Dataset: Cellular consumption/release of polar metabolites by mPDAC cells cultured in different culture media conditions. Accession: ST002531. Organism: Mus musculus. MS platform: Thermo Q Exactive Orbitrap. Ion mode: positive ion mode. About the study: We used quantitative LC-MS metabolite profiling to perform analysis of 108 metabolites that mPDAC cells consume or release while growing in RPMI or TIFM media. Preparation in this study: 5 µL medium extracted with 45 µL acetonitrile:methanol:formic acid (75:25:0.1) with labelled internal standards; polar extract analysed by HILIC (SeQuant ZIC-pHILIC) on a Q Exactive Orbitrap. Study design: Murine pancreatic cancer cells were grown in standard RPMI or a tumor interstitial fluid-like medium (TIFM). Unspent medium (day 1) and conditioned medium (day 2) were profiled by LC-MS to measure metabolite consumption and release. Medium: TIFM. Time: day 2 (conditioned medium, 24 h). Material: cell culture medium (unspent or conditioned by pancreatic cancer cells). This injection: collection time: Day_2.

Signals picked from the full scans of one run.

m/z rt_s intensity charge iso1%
160.025 359 3.5e5 - -
355.165 359 2.4e5 - -
78.775 359 1.4e5 - -
102.889 359 1.3e5 - -
137.056 360 6.0e5 - -
131.163 360 4.3e5 - -
195.135 360 4.2e5 - -
159.569 360 2.6e5 - -
157.098 360 2.4e5 - -
73.611 360 1.3e5 - -
72.699 360 1.2e5 - -
72.399 360 8.6e4 - -
268.154 361 2.4e5 - -
294.448 361 2.3e5 - -
163.133 362 6.2e5 - -
128.954 362 2.7e5 - -
433.242 362 2.2e5 - -
345.131 364 3.9e5 - -
142.273 364 3.8e5 - -
185.093 364 2.7e5 - -
220.118 364 2.1e5 - -
271.386 364 2.0e5 - -
229.200 364 1.5e5 - -
176.483 364 1.2e5 - -
88.774 364 1.0e5 - -
269.138 365 8.3e5 - -
230.140 365 2.4e5 - -
185.129 365 1.7e5 - -
158.611 365 1.7e5 - -
647.460 365 1.7e5 - -
150.226 365 1.4e5 - -
89.071 365 1.1e5 - -
127.422 366 4.1e5 - -
176.066 366 3.8e5 - -
132.083 366 3.1e5 - -
400.245 366 2.7e5 - -
143.082 366 1.8e5 - -
329.143 366 1.6e5 - -
156.077 366 1.4e5 - -
98.846 366 1.3e5 - -
90.458 366 1.0e5 - -
85.229 366 1.0e5 - -
343.190 367 7.3e5 - -
87.100 367 5.9e5 - -
132.112 367 5.4e5 - -
132.142 367 2.8e5 - -
218.123 367 2.3e5 - -
865.300 367 2.2e5 - -
310.311 367 1.7e5 - -
523.470 367 1.7e5 - -
514.314 367 1.5e5 - -
113.241 367 1.2e5 - -
159.504 367 1.1e5 - -
192.066 368 3.6e5 - -
425.302 368 2.0e5 - -
523.456 368 1.9e5 - -
159.113 368 1.2e5 - -
82.284 368 1.0e5 - -
167.070 368 1.0e5 - -
201.160 369 3.9e5 - -
202.100 369 2.8e5 - -
482.406 369 1.4e5 - -
116.016 369 9.1e4 - -
134.118 371 9.2e5 - -
469.438 371 4.4e5 - -
193.134 371 2.6e5 - -
440.385 371 1.8e5 - -
129.066 371 1.8e5 - -
315.159 371 1.5e5 - -
306.182 371 1.4e5 - -
146.060 371 1.2e5 - -
85.203 371 7.4e4 - -
141.114 372 7.6e5 - -
132.091 372 5.4e5 - -
114.055 372 3.9e5 - -
210.080 372 2.6e5 - -
137.034 372 1.8e5 - -
290.270 372 1.5e5 - -
344.194 372 1.2e5 - -
176.092 372 9.6e4 - -
132.118 373 6.6e5 - -
132.124 373 3.6e5 - -
280.166 373 2.5e5 - -
173.137 373 1.7e5 - -
160.097 373 1.6e5 - -
228.124 373 1.4e5 - -
132.089 374 8.9e5 - -
74.097 374 6.1e5 - -
237.137 374 3.5e5 - -
313.176 374 2.5e5 - -
152.074 374 2.4e5 - -
340.349 374 1.2e5 - -
158.082 374 1.1e5 - -
132.120 375 5.6e5 - -
214.100 375 1.7e5 - -
320.609 375 1.1e5 - -
158.611 375 9.4e4 - -
191.111 376 3.5e5 - -
164.038 376 2.1e5 - -
148.071 376 1.1e5 - -
205.906 376 1.1e5 - -
85.029 378 7.5e5 - -
356.260 378 2.1e5 - -
132.143 378 1.7e5 - -
145.098 378 1.4e5 - -
159.507 379 2.9e5 - -
138.066 379 1.4e5 - -
204.155 380 7.1e5 - -
204.199 380 2.7e5 - -
149.024 380 1.4e5 - -
395.814 380 1.3e5 - -
172.054 381 6.9e5 - -
106.087 381 2.9e5 - -
84.064 381 1.3e5 - -
464.312 381 1.3e5 - -
102.889 381 1.0e5 - -
204.102 382 4.0e5 - -
283.123 382 2.4e5 - -
191.104 382 2.0e5 - -
82.646 382 1.5e5 - -
204.142 384 6.1e5 - -
277.200 384 2.3e5 - -
668.284 384 2.1e5 - -
156.077 384 2.1e5 - -
188.461 384 1.9e5 - -
98.844 384 1.6e5 - -
106.000 384 1.6e5 - -
341.068 384 1.5e5 - -
176.483 384 1.3e5 - -
89.217 384 1.2e5 - -
74.249 384 1.1e5 - -
102.092 385 4.2e5 - -
335.044 385 2.6e5 - -
257.150 385 2.1e5 - -
119.963 385 1.7e5 - -
74.229 385 1.3e5 - -
678.291 386 5.3e5 - -
130.050 386 2.0e5 - -
74.234 386 1.3e5 - -
144.102 387 9.1e5 - -
638.056 387 4.6e5 - -
100.112 387 4.6e5 - -
424.039 387 4.2e5 - -
166.090 387 3.7e5 - -
127.073 388 8.9e5 - -
145.050 388 5.4e5 - -
159.454 388 2.7e5 - -
135.067 390 5.1e5 - -
662.504 390 3.2e5 - -
168.139 390 2.4e5 - -
88.778 390 2.0e5 - -
90.091 390 1.7e5 - -
141.040 391 8.9e5 - -
159.512 391 5.9e5 - -
335.023 391 4.2e5 - -
158.154 391 3.4e5 - -
108.151 391 2.2e5 - -
158.612 391 1.7e5 - -
133.099 392 8.0e5 - -
469.814 392 2.3e5 - -
113.241 392 2.0e5 - -
74.097 393 7.4e5 - -
241.155 393 6.5e5 - -
150.077 393 3.5e5 - -
85.216 393 2.9e5 - -
210.080 394 3.8e5 - -
91.113 394 2.3e5 - -
74.227 395 2.2e5 - -
662.517 397 5.5e5 - -
271.363 397 4.0e5 - -
586.862 397 3.8e5 - -
199.181 397 3.5e5 - -
81.562 397 2.8e5 - -
753.780 398 7.7e5 - -
292.074 398 5.2e5 - -
159.575 398 5.2e5 - -
144.157 398 4.3e5 - -
411.563 398 4.0e5 - -
227.562 398 3.3e5 - -
90.458 398 3.3e5 - -
89.217 398 3.1e5 - -
237.908 398 3.0e5 - -
668.228 398 2.9e5 - -
85.199 398 2.8e5 - -
865.308 399 6.5e5 - -
294.447 399 5.4e5 - -
469.807 399 5.2e5 - -
92.482 399 4.8e5 - -
133.073 399 4.6e5 - -
395.816 399 4.4e5 - -
128.709 399 4.3e5 - -
107.608 399 4.1e5 - -
211.765 399 3.8e5 - -
115.996 399 3.5e5 - -
108.151 399 3.3e5 - -
360.176 399 3.1e5 - -
82.647 399 3.1e5 - -
71.804 399 2.9e5 - -
74.249 399 2.8e5 - -
201.665 399 2.8e5 - -
